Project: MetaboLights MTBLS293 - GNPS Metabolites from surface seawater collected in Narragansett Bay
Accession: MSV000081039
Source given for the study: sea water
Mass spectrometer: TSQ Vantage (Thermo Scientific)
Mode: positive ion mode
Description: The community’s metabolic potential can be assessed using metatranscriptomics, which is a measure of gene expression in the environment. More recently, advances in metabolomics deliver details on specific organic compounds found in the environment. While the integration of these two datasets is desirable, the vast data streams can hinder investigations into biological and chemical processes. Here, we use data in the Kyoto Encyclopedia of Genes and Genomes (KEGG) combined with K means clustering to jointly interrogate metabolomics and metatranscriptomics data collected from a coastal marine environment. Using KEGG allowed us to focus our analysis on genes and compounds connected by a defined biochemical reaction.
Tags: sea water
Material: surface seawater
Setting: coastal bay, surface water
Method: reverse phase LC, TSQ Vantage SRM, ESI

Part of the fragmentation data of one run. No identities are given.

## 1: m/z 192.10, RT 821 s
[
164.05: 100
192.02: 22
146.08: 18
119.96: 13
150.89: 12
118.99: 10
148.05: 10
149.87: 7
171.04: 4
118.02: 2
175.06: 2
174.12: 2
131.08: 1
104.01: 1
]

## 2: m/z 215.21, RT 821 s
[
197.19: 100
215.02: 93
173.79: 60
169.05: 50
187.22: 38
197.93: 37
173.11: 36
145.08: 30
171.10: 26
130.84: 21
109.09: 18
194.54: 17
83.18: 16
155.03: 13
125.18: 12
133.18: 12
129.15: 11
171.79: 11
155.93: 10
106.95: 9
115.95: 9
158.87: 7
]

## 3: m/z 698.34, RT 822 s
[
680.08: 100
689.67: 33
675.78: 27
554.16: 26
643.99: 25
635.23: 21
608.22: 20
652.06: 18
680.92: 16
350.14: 15
662.50: 13
506.10: 12
642.37: 9
566.11: 8
551.78: 7
663.19: 6
606.46: 4
407.08: 3
294.08: 2
536.08: 2
541.83: 2
412.33: 2
]

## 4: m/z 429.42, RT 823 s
[
140.15: 100
290.26: 91
291.23: 54
141.08: 15
413.12: 13
420.95: 11
344.95: 11
377.00: 10
395.01: 9
370.92: 4
379.90: 4
313.24: 3
401.59: 3
162.92: 3
176.93: 3
311.22: 3
147.18: 3
131.07: 3
388.65: 2
297.32: 2
384.86: 2
416.32: 2
]

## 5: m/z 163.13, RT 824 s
[
106.97: 100
121.83: 45
142.56: 40
89.07: 30
120.98: 21
162.98: 17
100.97: 15
90.93: 14
144.79: 10
139.99: 9
88.56: 6
117.03: 5
141.97: 5
151.59: 4
118.86: 4
151.08: 4
160.03: 3
106.04: 3
145.31: 2
105.00: 2
72.94: 2
161.05: 1
]

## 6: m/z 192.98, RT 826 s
[
151.90: 100
164.01: 27
118.95: 6
165.11: 4
119.96: 4
175.07: 4
148.00: 3
193.01: 2
174.10: 2
172.31: 2
120.86: 2
169.87: 2
145.98: 2
117.07: 1
]

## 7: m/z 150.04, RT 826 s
[
129.40: 100
138.19: 32
105.87: 31
150.11: 22
128.88: 10
121.93: 6
132.14: 4
140.48: 3
104.92: 3
113.82: 2
108.07: 2
87.84: 1
103.95: 1
127.54: 1
]

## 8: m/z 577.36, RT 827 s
[
525.02: 100
295.33: 24
560.29: 21
547.27: 15
242.97: 14
568.82: 12
546.71: 10
559.19: 9
385.04: 9
273.42: 8
517.22: 8
481.81: 8
541.72: 8
473.39: 8
489.00: 8
380.37: 7
568.06: 7
459.41: 7
388.30: 7
531.92: 7
414.95: 6
238.16: 6
]

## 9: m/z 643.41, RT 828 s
[
625.37: 100
317.58: 63
581.22: 55
626.29: 43
634.05: 41
353.40: 31
416.42: 31
546.17: 30
588.40: 27
607.35: 25
230.09: 24
566.99: 21
604.18: 19
606.66: 17
598.90: 15
529.04: 14
308.88: 12
267.20: 9
612.79: 9
481.27: 8
329.31: 7
451.22: 7
]

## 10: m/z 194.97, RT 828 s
[
153.88: 100
134.93: 16
177.05: 11
138.15: 7
195.00: 7
153.03: 6
133.11: 4
58.00: 3
136.02: 2
171.79: 2
159.19: 2
88.84: 2
152.28: 2
174.33: 2
110.08: 1
149.15: 1
163.07: 1
166.09: 1
173.53: 1
176.06: 1
]

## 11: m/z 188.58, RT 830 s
[
168.05: 100
176.62: 33
147.86: 30
171.00: 15
167.55: 14
170.06: 11
115.03: 7
161.14: 5
143.88: 5
147.01: 4
142.16: 4
142.90: 4
179.05: 3
145.97: 3
115.96: 3
120.02: 3
128.00: 2
173.21: 2
125.56: 2
172.18: 2
160.06: 2
165.06: 2
]

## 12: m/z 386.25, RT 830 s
[
369.36: 100
340.90: 72
315.27: 28
333.31: 24
323.22: 23
344.71: 23
367.83: 23
291.03: 22
304.18: 21
368.62: 19
350.06: 19
196.39: 18
174.83: 17
275.11: 14
312.42: 14
351.28: 11
294.08: 11
261.36: 10
386.03: 9
206.88: 9
332.20: 9
361.45: 6
]

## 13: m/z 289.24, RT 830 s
[
271.10: 100
233.16: 59
247.94: 43
229.21: 39
158.95: 23
273.61: 20
213.18: 19
253.10: 19
187.09: 17
108.97: 14
150.92: 13
225.04: 13
173.16: 12
247.30: 12
272.06: 12
220.81: 9
167.15: 7
191.13: 7
127.08: 5
246.33: 5
211.13: 5
264.80: 5
]

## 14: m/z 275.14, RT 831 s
[
257.12: 100
258.25: 30
238.07: 13
213.11: 10
234.03: 9
198.38: 8
90.99: 5
232.44: 4
239.09: 4
204.15: 4
192.99: 4
230.11: 3
246.99: 3
147.90: 3
244.83: 3
215.28: 3
233.29: 3
230.61: 2
135.13: 2
168.96: 2
240.12: 2
124.11: 2
]

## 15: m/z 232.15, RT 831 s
[
106.95: 100
215.01: 53
232.15: 34
170.20: 27
213.89: 26
191.07: 25
211.03: 24
173.92: 20
211.57: 16
195.93: 13
185.90: 10
161.01: 9
150.09: 8
188.34: 6
154.67: 6
172.89: 6
215.87: 5
217.00: 4
203.94: 3
105.88: 2
127.03: 2
214.47: 2
]

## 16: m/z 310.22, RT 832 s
[
293.01: 100
291.97: 17
240.70: 15
269.11: 13
268.46: 10
281.58: 7
247.33: 7
270.87: 4
230.08: 4
275.32: 3
148.88: 2
234.28: 2
210.20: 2
222.12: 1
265.95: 1
267.04: 1
250.67: 1
]

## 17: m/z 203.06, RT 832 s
[
203.08: 100
124.90: 38
143.00: 11
185.13: 6
142.11: 4
160.96: 4
196.94: 3
193.51: 3
186.07: 2
158.97: 2
174.71: 2
145.15: 2
133.10: 2
187.23: 1
191.47: 1
175.28: 1
121.01: 1
188.30: 1
135.24: 1
174.15: 1
129.14: 1
147.11: 1
]

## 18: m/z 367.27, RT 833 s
[
174.90: 100
116.96: 73
233.15: 67
349.13: 42
251.17: 30
325.93: 29
309.22: 22
331.11: 19
307.20: 17
287.29: 13
312.06: 11
358.68: 10
172.92: 9
334.09: 8
362.53: 8
115.10: 8
261.17: 7
222.86: 7
291.08: 6
367.35: 6
134.99: 6
306.69: 5
]

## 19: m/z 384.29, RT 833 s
[
368.24: 100
321.99: 25
367.24: 20
353.40: 8
348.90: 8
349.49: 6
339.19: 6
250.19: 6
340.15: 5
369.36: 5
149.36: 4
298.36: 4
302.99: 3
301.28: 3
276.03: 3
130.92: 3
325.29: 3
293.29: 3
350.45: 2
321.04: 2
261.79: 2
]

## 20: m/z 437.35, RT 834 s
[
391.99: 100
391.15: 23
401.22: 23
280.00: 11
392.53: 10
368.71: 8
245.93: 7
419.12: 7
426.04: 7
260.40: 6
261.49: 5
286.24: 4
295.43: 4
399.17: 4
221.12: 4
310.84: 4
279.12: 4
233.03: 3
404.99: 3
348.99: 3
359.07: 3
437.20: 3
]

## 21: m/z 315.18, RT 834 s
[
315.19: 100
297.21: 24
255.15: 15
241.05: 6
279.19: 6
209.18: 5
273.77: 4
269.25: 4
246.86: 4
251.01: 3
195.37: 3
148.90: 3
237.23: 3
271.21: 3
272.24: 3
259.02: 2
186.99: 2
175.42: 1
181.08: 1
197.13: 1
221.12: 1
185.14: 1
]

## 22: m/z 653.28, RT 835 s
[
635.27: 100
349.26: 49
537.57: 44
383.14: 37
539.12: 35
614.28: 33
508.99: 30
547.12: 20
353.20: 18
613.38: 18
616.69: 15
486.00: 7
525.17: 4
]

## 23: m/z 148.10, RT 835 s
[
147.94: 100
128.09: 58
129.91: 40
107.08: 36
137.19: 36
71.95: 31
136.07: 27
98.12: 14
131.24: 13
139.83: 11
103.86: 7
127.04: 5
95.00: 4
86.08: 4
]

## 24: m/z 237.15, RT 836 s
[
159.02: 100
219.08: 38
177.05: 37
181.05: 31
163.06: 10
135.05: 8
132.99: 7
201.16: 7
173.04: 7
149.08: 7
131.01: 7
237.05: 6
191.11: 6
161.08: 5
195.09: 5
121.02: 4
119.07: 3
137.01: 3
109.03: 2
157.24: 2
175.07: 2
139.02: 2
]

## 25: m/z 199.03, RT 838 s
[
199.14: 100
157.97: 80
82.99: 68
96.98: 62
80.96: 36
106.97: 33
68.95: 32
95.03: 29
92.96: 23
121.03: 22
110.96: 21
113.97: 21
124.98: 19
99.99: 17
181.02: 17
128.03: 17
78.90: 15
66.94: 14
85.99: 13
163.11: 9
124.02: 9
71.88: 9
]

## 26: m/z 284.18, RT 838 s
[
239.02: 100
266.06: 33
267.04: 15
284.44: 11
201.00: 10
225.02: 8
249.22: 5
272.03: 4
242.17: 4
248.20: 4
161.04: 4
178.26: 4
243.24: 4
186.25: 4
183.15: 3
163.10: 3
196.30: 3
135.12: 3
257.68: 2
263.12: 2
221.03: 2
202.91: 2
]

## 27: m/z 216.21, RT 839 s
[
199.12: 100
198.06: 99
174.77: 50
216.19: 39
184.01: 17
171.18: 15
171.97: 12
195.46: 8
188.21: 6
174.21: 6
157.06: 6
110.15: 5
181.07: 4
135.01: 4
146.87: 4
117.95: 3
142.00: 3
166.00: 3
168.13: 2
166.96: 2
126.95: 2
186.11: 2
]

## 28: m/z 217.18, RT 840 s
[
217.19: 100
155.07: 80
176.02: 67
199.03: 56
127.01: 54
173.21: 52
174.93: 36
145.18: 33
171.07: 31
199.99: 30
72.96: 29
189.26: 23
207.48: 23
205.36: 21
196.20: 20
172.22: 16
185.03: 15
160.80: 13
170.50: 13
157.27: 12
144.65: 11
110.82: 11
]

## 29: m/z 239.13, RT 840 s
[
221.08: 100
197.05: 25
137.04: 17
178.96: 14
163.03: 12
153.02: 11
203.08: 8
193.19: 8
181.10: 8
210.96: 6
161.08: 5
125.10: 4
160.58: 3
155.15: 3
133.26: 2
108.95: 2
96.93: 2
198.02: 2
138.89: 2
168.96: 2
194.93: 2
177.11: 2
]

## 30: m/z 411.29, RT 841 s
[
365.03: 100
369.14: 68
218.70: 54
393.08: 41
375.26: 41
167.07: 39
352.20: 38
160.90: 33
327.20: 27
369.78: 24
251.23: 23
353.11: 23
387.01: 19
294.93: 19
233.01: 19
215.22: 18
367.28: 16
175.01: 16
365.75: 16
394.16: 16
269.24: 15
237.29: 13
]
